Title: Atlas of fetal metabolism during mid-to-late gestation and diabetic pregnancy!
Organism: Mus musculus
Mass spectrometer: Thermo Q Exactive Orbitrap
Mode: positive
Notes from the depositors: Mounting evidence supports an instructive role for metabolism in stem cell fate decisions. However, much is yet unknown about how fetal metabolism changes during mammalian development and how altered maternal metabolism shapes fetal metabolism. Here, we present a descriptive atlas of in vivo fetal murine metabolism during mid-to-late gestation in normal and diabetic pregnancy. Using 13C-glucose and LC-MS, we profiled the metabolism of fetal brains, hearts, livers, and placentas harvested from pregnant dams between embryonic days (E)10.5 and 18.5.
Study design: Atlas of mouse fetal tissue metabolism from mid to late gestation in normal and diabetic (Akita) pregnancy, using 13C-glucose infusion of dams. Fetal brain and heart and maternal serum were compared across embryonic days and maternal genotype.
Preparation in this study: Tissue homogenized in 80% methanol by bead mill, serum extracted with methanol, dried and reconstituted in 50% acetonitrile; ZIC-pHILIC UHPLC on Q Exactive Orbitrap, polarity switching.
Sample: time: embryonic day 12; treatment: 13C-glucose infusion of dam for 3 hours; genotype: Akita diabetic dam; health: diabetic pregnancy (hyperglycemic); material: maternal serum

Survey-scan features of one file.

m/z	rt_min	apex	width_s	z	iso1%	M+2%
190.1182	6.53	2.3e4	13	-	-	-
215.1383	6.53	1.9e4	16	-	-	-
315.1570	6.59	2.8e5	26	-	-	-
419.1365	6.59	8.0e4	19	-	-	-
342.2008	6.59	7.3e4	20	-	-	-
158.1171	6.59	6.9e4	35	-	-	-
133.0968	6.59	3.7e4	23	-	-	-
274.1095	6.59	3.4e4	23	-	-	-
874.7299	6.59	3.3e4	32	-	-	-
221.0176	6.59	2.9e4	16	-	-	-
192.1225	6.59	2.5e4	13	-	-	-
149.1280	6.59	2.2e4	13	-	-	-
212.0107	6.64	1.6e5	13	-	-	-
361.1700	6.64	6.5e4	16	-	-	-
302.0986	6.64	5.7e4	13	-	-	-
104.0418	6.64	5.3e4	20	-	-	-
262.1277	6.64	4.0e4	16	-	-	-
199.0359	6.70	2.9e5	13	-	-	-
259.0914	6.70	2.8e5	19	1	25	17
413.0955	6.70	1.7e5	16	-	-	-
256.1644	6.70	1.2e5	51	-	-	-
220.0807	6.70	1.1e5	29	-	-	-
313.9818	6.70	9.4e4	13	-	-	-
290.1528	6.70	8.4e4	22	-	-	-
669.1772	6.70	8.1e4	28	-	-	-
287.1425	6.70	8.1e4	22	-	-	-
286.1483	6.70	7.5e4	13	-	-	-
247.0567	6.70	6.6e4	13	-	-	-
185.0552	6.70	6.5e4	13	-	-	-
238.0912	6.70	6.2e4	29	-	-	-
351.1569	6.70	6.1e4	19	-	-	-
318.9374	6.70	5.9e4	10	-	-	-
216.0623	6.70	4.8e4	13	-	-	-
334.1384	6.70	4.5e4	13	-	-	-
718.0184	6.70	3.8e4	16	-	-	-
755.0162	6.70	3.4e4	13	-	-	-
122.0268	6.75	2.6e5	32	-	-	-
176.0772	6.75	1.8e5	16	-	-	-
168.0762	6.75	1.6e5	19	-	-	-
256.1016	6.75	1.6e5	16	-	-	-
198.0860	6.75	1.3e5	12	-	-	-
264.1068	6.75	1.2e5	25	-	-	-
76.0397	6.75	1.1e5	22	-	-	-
116.0454	6.75	1.1e5	12	-	-	-
193.0941	6.75	9.1e4	67	-	-	-
212.0745	6.75	8.3e4	22	-	-	-
248.1117	6.75	7.6e4	19	-	-	-
304.0849	6.75	7.5e4	12	-	-	-
210.0604	6.75	6.4e4	12	-	-	-
226.1075	6.75	6.3e4	19	-	-	-
435.0770	6.75	5.9e4	16	-	-	-
102.1278	6.75	5.7e4	52	-	-	-
212.1386	6.75	5.7e4	12	-	-	-
263.1106	6.75	5.0e4	16	-	-	-
126.8950	6.75	5.0e4	16	-	-	-
272.1327	6.75	4.9e4	13	-	-	-
124.8971	6.75	4.9e4	13	-	-	-
212.1079	6.75	4.5e4	26	-	-	-
313.1744	6.75	4.5e4	116	-	-	-
257.1485	6.75	3.8e4	54	-	-	-
190.0492	6.75	2.4e4	22	-	-	-
192.0649	6.80	3.7e5	19	-	-	-
212.1295	6.80	2.5e5	16	-	-	-
166.0696	6.80	2.4e5	16	-	-	-
165.0753	6.80	2.3e5	16	-	-	-
169.0796	6.80	2.1e5	19	-	-	-
301.0732	6.80	1.5e5	16	-	-	-
212.1112	6.80	1.4e5	22	-	-	-
85.0287	6.80	1.2e5	21	-	-	-
127.0387	6.80	1.2e5	25	-	-	-
228.1070	6.80	1.2e5	16	-	-	-
206.1325	6.80	1.2e5	16	-	-	-
202.0678	6.80	1.2e5	25	-	-	-
186.0959	6.80	1.1e5	16	-	-	-
176.1275	6.80	1.1e5	25	-	-	-
147.0647	6.80	1.1e5	12	-	-	-
181.0701	6.80	1.0e5	16	-	-	-
212.1036	6.80	9.8e4	63	-	-	-
350.1002	6.80	8.2e4	12	-	-	-
199.0946	6.80	8.1e4	12	-	-	-
212.0522	6.80	7.5e4	19	-	-	-
203.0144	6.80	7.3e4	22	-	-	-
336.0516	6.80	6.9e4	18	-	-	-
212.0714	6.80	6.6e4	19	-	-	-
208.0881	6.80	6.3e4	19	-	-	-
146.0595	6.80	6.2e4	16	-	-	-
270.1268	6.80	5.5e4	16	-	-	-
228.1221	6.80	5.4e4	22	-	-	-
199.0928	6.80	5.3e4	21	-	-	-
315.0784	6.80	5.2e4	31	-	-	-
210.0965	6.80	4.7e4	16	-	-	-
265.1100	6.80	4.2e4	12	-	-	-
309.0403	6.80	4.1e4	12	-	-	-
244.1170	6.80	3.8e4	54	-	-	-
302.0887	6.80	3.7e4	12	-	-	-
203.0711	6.80	3.1e4	12	-	-	-
183.0960	6.85	3.5e5	48	1	23	32
223.0915	6.85	3.4e5	18	-	-	-
120.0784	6.85	3.3e5	15	-	-	-
254.1135	6.85	3.1e5	21	-	-	-
162.0755	6.85	2.7e5	45	-	-	-
287.1339	6.85	2.6e5	18	-	-	-
307.0248	6.85	2.3e5	28	-	-	-
212.1762	6.85	2.0e5	34	-	-	-
198.0873	6.85	2.0e5	18	-	-	-
302.1433	6.85	1.7e5	12	-	-	-
274.0887	6.85	1.6e5	15	-	-	-
120.0469	6.85	1.5e5	27	-	-	-
256.1202	6.85	1.5e5	18	-	-	-
213.0936	6.85	1.5e5	31	-	-	-
229.1115	6.85	1.5e5	18	-	-	-
404.1006	6.85	1.4e5	21	-	-	-
261.1370	6.85	1.2e5	21	-	-	-
224.0943	6.85	1.2e5	18	-	-	-
320.0724	6.85	1.1e5	18	-	-	-
194.1169	6.85	1.1e5	314	-	-	-
282.9402	6.85	1.0e5	18	-	-	-
146.0524	6.85	9.8e4	25	-	-	-
211.0877	6.85	9.8e4	22	-	-	-
280.1088	6.85	9.7e4	12	-	-	-
313.0449	6.85	8.2e4	22	-	-	-
446.0519	6.85	7.0e4	18	-	-	-
212.0775	6.85	6.9e4	19	-	-	-
225.0984	6.85	6.5e4	16	-	-	-
263.0683	6.85	6.4e4	12	-	-	-
230.1134	6.85	5.5e4	16	-	-	-
226.1014	6.85	5.5e4	16	-	-	-
442.9815	6.85	5.3e4	15	-	-	-
199.0696	6.85	4.8e4	12	-	-	-
135.0842	6.85	4.2e4	19	-	-	-
218.1015	6.85	4.0e4	19	-	-	-
303.1376	6.90	3.3e5	25	1	23	-
120.0734	6.90	1.8e5	21	-	-	-
707.0725	6.90	1.5e5	18	-	-	-
338.0485	6.90	1.5e5	18	-	-	-
208.0631	6.90	1.3e5	25	-	-	-
307.1089	6.90	1.3e5	18	-	-	-
340.0458	6.90	1.1e5	18	-	-	-
721.0518	6.90	1.1e5	18	-	-	-
257.1233	6.90	1.0e5	21	-	-	-
240.1171	6.90	8.0e4	15	-	-	-
179.0400	6.90	6.3e4	22	-	-	-
79.2288	6.90	6.1e4	16	-	-	-
177.0428	6.90	5.8e4	22	-	-	-
285.0458	6.90	5.1e4	18	-	-	-
216.0858	6.90	5.0e4	28	-	-	-
79.4507	6.90	4.5e4	12	-	-	-
383.2021	6.90	3.6e4	22	-	-	-
229.1174	6.96	3.0e5	53	-	-	-
235.0916	6.96	2.2e5	34	-	-	-
212.1252	6.96	2.0e5	34	-	-	-
234.0962	6.96	1.9e5	18	1	25	-
176.0911	6.96	1.7e5	22	-	-	-
308.1130	6.96	1.6e5	18	-	-	-
172.1155	6.96	1.4e5	87	-	-	-
293.0966	6.96	1.3e5	30	-	-	-
185.1027	6.96	1.1e5	51	-	-	-
161.0913	6.96	1.1e5	22	-	-	-
198.1243	6.96	1.1e5	21	-	-	-
332.0936	6.96	1.0e5	18	-	-	-
310.1116	6.96	1.0e5	21	-	-	-
305.1441	6.96	9.9e4	15	-	-	-
179.0545	6.96	9.7e4	12	-	-	-
342.1490	6.96	9.1e4	15	-	-	-
392.1195	6.96	9.0e4	18	-	-	-
219.0967	6.96	8.8e4	28	-	-	-
339.0754	6.96	8.2e4	15	-	-	-
177.0688	6.96	7.1e4	12	-	-	-
429.1693	6.96	6.6e4	15	-	-	-
237.1062	6.96	6.6e4	12	-	-	-
278.1082	6.96	6.3e4	18	-	-	-
178.0581	6.96	6.3e4	12	-	-	-
367.1330	6.96	6.2e4	21	-	-	-
163.0788	6.96	6.2e4	39	-	-	-
197.0065	6.96	6.1e4	21	-	-	-
102.0278	6.96	5.7e4	15	-	-	-
135.0662	6.96	5.5e4	25	-	-	-
102.0658	6.96	5.2e4	19	-	-	-
121.0624	7.00	3.0e5	22	-	-	-
120.0829	7.00	2.7e5	15	-	-	-
120.0711	7.00	2.1e5	22	-	-	-
120.0743	7.00	1.7e5	19	-	-	-
294.1169	7.00	1.6e5	21	1	30	-
178.0703	7.00	1.3e5	22	-	-	-
358.1958	7.00	1.2e5	15	-	-	-
290.1334	7.00	1.1e5	21	-	-	-
156.0471	7.00	1.0e5	18	-	-	-
245.0737	7.00	7.7e4	12	-	-	-
212.1353	7.00	6.7e4	28	-	-	-
164.0823	7.00	5.5e4	36	-	-	-
218.1490	7.00	5.3e4	12	-	-	-
397.1198	7.05	3.7e5	21	1	32	25
494.1958	7.05	3.5e5	18	1	41	-
244.0781	7.05	3.3e5	27	-	-	-
188.1023	7.05	2.8e5	27	-	-	-
489.1788	7.05	2.5e5	15	-	-	-
490.1821	7.05	2.2e5	18	-	-	-
491.1857	7.05	2.0e5	18	-	-	-
156.0847	7.05	2.0e5	21	-	-	-
392.1024	7.05	1.8e5	21	-	-	-
